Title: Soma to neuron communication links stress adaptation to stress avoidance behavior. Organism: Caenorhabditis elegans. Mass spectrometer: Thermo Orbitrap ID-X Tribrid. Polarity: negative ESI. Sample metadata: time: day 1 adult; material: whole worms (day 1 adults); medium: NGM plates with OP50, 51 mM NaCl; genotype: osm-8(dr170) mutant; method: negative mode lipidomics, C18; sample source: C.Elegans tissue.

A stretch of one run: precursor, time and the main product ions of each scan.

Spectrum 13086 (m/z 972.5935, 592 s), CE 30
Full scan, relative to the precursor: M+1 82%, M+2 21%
MZ | Intensity
141.017 | 1.000
164.401 | 0.073
216.376 | 0.062
446.692 | 0.073

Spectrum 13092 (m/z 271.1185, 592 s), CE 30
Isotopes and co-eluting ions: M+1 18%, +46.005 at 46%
MZ | Intensity
57.035 | 0.265
87.009 | 0.557
97.067 | 0.299
225.186 | 0.216
271.121 | 1.000

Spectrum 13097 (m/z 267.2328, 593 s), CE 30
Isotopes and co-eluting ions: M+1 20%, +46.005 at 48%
MZ | Intensity
267.127 | 0.072
267.199 | 0.097
267.233 | 1.000

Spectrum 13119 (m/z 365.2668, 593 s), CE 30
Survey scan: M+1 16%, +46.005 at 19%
MZ | Intensity
61.477 | 0.185
127.825 | 0.156
283.264 | 1.000

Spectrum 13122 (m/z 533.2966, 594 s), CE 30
MZ | Intensity
59.014 | 1.000
113.061 | 0.558
234.819 | 0.408
262.706 | 0.414
490.466 | 0.443

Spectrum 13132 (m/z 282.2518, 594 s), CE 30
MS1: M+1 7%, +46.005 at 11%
MZ | Intensity
76.464 | 0.066
180.615 | 0.062
201.026 | 0.115
234.415 | 0.059
282.252 | 1.000

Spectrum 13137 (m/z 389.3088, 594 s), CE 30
MZ | Intensity
57.035 | 0.078
59.014 | 1.000
87.009 | 0.096
355.715 | 0.072

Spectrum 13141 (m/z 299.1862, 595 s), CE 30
MZ | Intensity
59.014 | 1.000
87.009 | 0.626
93.883 | 0.242
217.004 | 0.623
299.189 | 0.876

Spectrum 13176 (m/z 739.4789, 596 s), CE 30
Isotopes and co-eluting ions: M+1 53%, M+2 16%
MZ | Intensity
92.070 | 0.421
192.001 | 0.422
265.217 | 0.565
288.295 | 1.000
409.946 | 0.450
496.692 | 0.408
573.159 | 0.483
736.874 | 0.479

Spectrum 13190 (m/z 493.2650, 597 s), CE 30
MZ | Intensity
52.968 | 0.454
59.014 | 1.000
61.989 | 0.701
286.257 | 0.521

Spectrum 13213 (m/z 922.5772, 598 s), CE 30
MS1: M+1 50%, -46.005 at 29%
MZ | Intensity
141.017 | 1.000
201.776 | 0.127
539.488 | 0.175
755.289 | 0.138

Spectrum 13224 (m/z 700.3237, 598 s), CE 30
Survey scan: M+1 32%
MZ | Intensity
83.286 | 0.896
86.362 | 0.916
112.585 | 0.800
122.571 | 0.797
181.047 | 0.828
214.530 | 0.990
268.847 | 0.894
336.903 | 1.000
387.558 | 0.959

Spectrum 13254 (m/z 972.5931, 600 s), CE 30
MZ | Intensity
120.955 | 0.143
141.017 | 1.000
148.907 | 0.144
185.795 | 0.146
196.070 | 0.128
246.895 | 0.132
490.291 | 0.158
628.289 | 0.135
676.345 | 0.149
746.344 | 0.173
828.061 | 0.146

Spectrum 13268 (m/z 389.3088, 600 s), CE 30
MZ | Intensity
59.014 | 1.000
87.009 | 0.060
232.741 | 0.059
353.134 | 0.056

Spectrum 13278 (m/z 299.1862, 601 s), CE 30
MZ | Intensity
59.014 | 0.955
87.009 | 0.961
120.872 | 0.328
217.004 | 0.853
299.189 | 1.000

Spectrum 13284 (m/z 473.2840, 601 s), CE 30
MZ | Intensity
59.014 | 0.215
87.008 | 0.135
143.070 | 0.072
310.057 | 0.073
343.742 | 0.064
408.971 | 0.064
473.282 | 1.000

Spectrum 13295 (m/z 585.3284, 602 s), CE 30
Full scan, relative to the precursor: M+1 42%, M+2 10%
MZ | Intensity
159.085 | 1.000
160.087 | 0.025

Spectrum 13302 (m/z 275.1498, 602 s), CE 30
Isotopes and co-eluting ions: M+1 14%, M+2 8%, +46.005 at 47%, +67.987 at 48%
MZ | Intensity
57.034 | 0.292
59.014 | 0.818
83.118 | 0.259
99.045 | 0.339
214.071 | 0.259
258.243 | 0.276
275.152 | 1.000

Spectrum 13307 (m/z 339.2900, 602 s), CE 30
MZ | Intensity
238.081 | 0.082
339.290 | 1.000

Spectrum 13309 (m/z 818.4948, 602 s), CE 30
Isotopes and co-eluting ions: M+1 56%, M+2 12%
MZ | Intensity
103.957 | 0.050
116.101 | 0.048
149.894 | 0.041
196.039 | 0.086
255.233 | 0.625
256.237 | 0.048
257.228 | 0.170
301.218 | 1.000
302.220 | 0.079
348.252 | 0.040
452.276 | 0.097
598.892 | 0.051
664.640 | 0.046
736.490 | 0.264
737.490 | 0.046
799.106 | 0.047

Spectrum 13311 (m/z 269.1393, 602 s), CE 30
MZ | Intensity
262.297 | 1.000

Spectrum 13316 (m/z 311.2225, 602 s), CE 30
MZ | Intensity
66.062 | 0.275
311.223 | 1.000

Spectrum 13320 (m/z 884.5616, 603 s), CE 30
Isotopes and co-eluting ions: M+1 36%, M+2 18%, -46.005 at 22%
MZ | Intensity
95.098 | 0.054
141.017 | 1.000
229.897 | 0.066
241.014 | 0.063
283.266 | 0.132
303.234 | 0.086
353.722 | 0.059
354.934 | 0.061

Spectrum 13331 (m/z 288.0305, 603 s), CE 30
MZ | Intensity
59.014 | 1.000
185.963 | 0.057
203.973 | 0.135
227.973 | 0.151
228.980 | 0.037

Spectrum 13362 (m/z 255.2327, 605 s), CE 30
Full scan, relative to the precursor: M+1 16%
MZ | Intensity
87.009 | 0.006
255.232 | 1.000

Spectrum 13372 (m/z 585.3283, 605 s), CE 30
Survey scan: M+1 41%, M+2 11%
MZ | Intensity
159.085 | 1.000
160.086 | 0.403
161.080 | 0.290
162.085 | 0.065

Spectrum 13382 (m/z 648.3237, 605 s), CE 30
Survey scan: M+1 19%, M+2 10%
MZ | Intensity
130.654 | 1.000
137.315 | 0.902
173.823 | 0.809
301.403 | 0.934
420.478 | 0.997
488.105 | 0.957

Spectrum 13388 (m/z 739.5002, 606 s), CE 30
MZ | Intensity
92.979 | 0.344
223.056 | 0.397
255.234 | 0.953
256.238 | 0.668
257.239 | 0.573
277.218 | 0.461
288.294 | 0.880
301.218 | 0.651
302.221 | 1.000
303.222 | 0.572
422.221 | 0.397
579.290 | 0.371
624.598 | 0.346
656.479 | 0.401

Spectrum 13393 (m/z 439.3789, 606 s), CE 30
MZ | Intensity
56.037 | 0.323
59.014 | 0.357
61.988 | 0.356
80.004 | 0.334
83.050 | 0.602
105.009 | 0.342
439.379 | 1.000

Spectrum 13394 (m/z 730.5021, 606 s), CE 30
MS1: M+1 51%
MZ | Intensity
87.009 | 0.436
145.051 | 0.688
204.031 | 0.256
231.969 | 0.225
253.218 | 0.569
254.220 | 0.538
255.228 | 0.340
267.234 | 1.000
268.234 | 0.342
414.720 | 0.245
581.266 | 0.222
602.846 | 0.237

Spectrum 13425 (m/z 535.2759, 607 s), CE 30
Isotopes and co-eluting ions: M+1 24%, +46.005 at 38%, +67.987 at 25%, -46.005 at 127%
MZ | Intensity
56.688 | 0.463
57.035 | 0.583
59.014 | 1.000
91.933 | 0.469

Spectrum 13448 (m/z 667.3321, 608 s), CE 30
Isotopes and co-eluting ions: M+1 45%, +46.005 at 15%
MZ | Intensity
111.971 | 0.066
159.084 | 1.000
223.112 | 0.056
241.086 | 0.343
256.997 | 0.067
323.148 | 0.097
363.141 | 0.068
485.319 | 0.063
607.310 | 0.792
608.311 | 0.115

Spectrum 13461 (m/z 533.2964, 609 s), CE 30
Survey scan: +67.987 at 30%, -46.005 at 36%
MZ | Intensity
59.014 | 1.000
85.958 | 0.542
90.003 | 0.389
99.045 | 0.613
137.910 | 0.434
228.963 | 0.513

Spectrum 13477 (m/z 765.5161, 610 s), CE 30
MZ | Intensity
133.947 | 0.072
147.933 | 0.075
196.038 | 0.083
254.842 | 0.084
257.229 | 0.107
258.231 | 0.107
277.217 | 1.000
281.248 | 0.797
282.251 | 0.396
283.255 | 0.207
301.218 | 0.391
302.221 | 0.532
303.225 | 0.365
304.225 | 0.096
389.111 | 0.072
700.470 | 0.091
765.520 | 0.142

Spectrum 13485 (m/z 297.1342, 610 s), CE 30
MZ | Intensity
59.014 | 1.000
297.134 | 0.805

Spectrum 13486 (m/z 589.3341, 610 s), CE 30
MZ | Intensity
102.042 | 0.027
159.085 | 1.000
160.087 | 0.456
161.080 | 0.495
162.086 | 0.110
227.963 | 0.027
307.714 | 0.036

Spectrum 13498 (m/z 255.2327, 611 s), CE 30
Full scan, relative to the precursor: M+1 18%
MZ | Intensity
87.009 | 0.007
255.232 | 1.000

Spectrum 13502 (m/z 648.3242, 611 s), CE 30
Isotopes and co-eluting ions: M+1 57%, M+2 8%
MZ | Intensity
175.081 | 1.000
339.844 | 0.806

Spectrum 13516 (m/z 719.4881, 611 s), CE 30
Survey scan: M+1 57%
MZ | Intensity
78.745 | 0.670
168.044 | 1.000
372.040 | 0.636
611.521 | 0.826

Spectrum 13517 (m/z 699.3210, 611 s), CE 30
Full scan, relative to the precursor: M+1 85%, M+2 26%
MZ | Intensity
97.465 | 0.099
112.986 | 1.000
403.458 | 0.120

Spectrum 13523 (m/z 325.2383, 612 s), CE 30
MZ | Intensity
281.212 | 0.409
325.238 | 1.000

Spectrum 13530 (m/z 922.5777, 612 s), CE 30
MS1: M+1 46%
MZ | Intensity
116.870 | 0.109
141.017 | 1.000
460.205 | 0.108
889.966 | 0.097

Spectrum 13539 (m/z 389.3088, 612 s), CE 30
MZ | Intensity
59.014 | 1.000
97.500 | 0.064
112.097 | 0.053
114.728 | 0.053
124.243 | 0.060
133.405 | 0.054
139.300 | 0.062
216.196 | 0.054

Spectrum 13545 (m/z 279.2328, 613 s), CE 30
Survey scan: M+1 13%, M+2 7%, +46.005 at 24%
MZ | Intensity
59.014 | 0.106
178.043 | 0.104
186.010 | 0.090
215.765 | 0.078
279.233 | 1.000

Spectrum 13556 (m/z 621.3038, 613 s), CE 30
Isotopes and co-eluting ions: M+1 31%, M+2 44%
MZ | Intensity
76.880 | 0.908
196.143 | 0.950
198.221 | 0.909
201.958 | 1.000

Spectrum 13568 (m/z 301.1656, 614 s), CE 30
MZ | Intensity
59.014 | 1.000
87.045 | 0.247
99.045 | 0.189
121.029 | 0.197
301.168 | 0.835

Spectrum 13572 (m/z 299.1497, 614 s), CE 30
MZ | Intensity
59.014 | 0.914
87.009 | 0.539
217.003 | 0.583
224.972 | 0.267
231.739 | 0.315
299.148 | 1.000

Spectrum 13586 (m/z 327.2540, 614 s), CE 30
MZ | Intensity
57.034 | 0.167
59.014 | 0.515
59.967 | 0.135
309.246 | 0.249
327.256 | 1.000

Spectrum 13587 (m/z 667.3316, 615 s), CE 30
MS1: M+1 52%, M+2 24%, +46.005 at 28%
MZ | Intensity
107.009 | 0.242
159.085 | 0.972
200.990 | 0.206
241.088 | 0.268
251.034 | 0.240
607.310 | 1.000

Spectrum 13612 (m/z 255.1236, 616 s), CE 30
MZ | Intensity
211.136 | 0.524
255.124 | 1.000

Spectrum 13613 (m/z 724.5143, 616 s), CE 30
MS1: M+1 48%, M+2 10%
MZ | Intensity
241.217 | 0.344
249.188 | 0.046
269.250 | 0.060
275.203 | 0.078
288.293 | 1.000
288.330 | 0.064
289.296 | 0.077
356.340 | 0.041
357.042 | 0.047
543.953 | 0.039
580.910 | 0.049
592.235 | 0.043
724.514 | 0.332
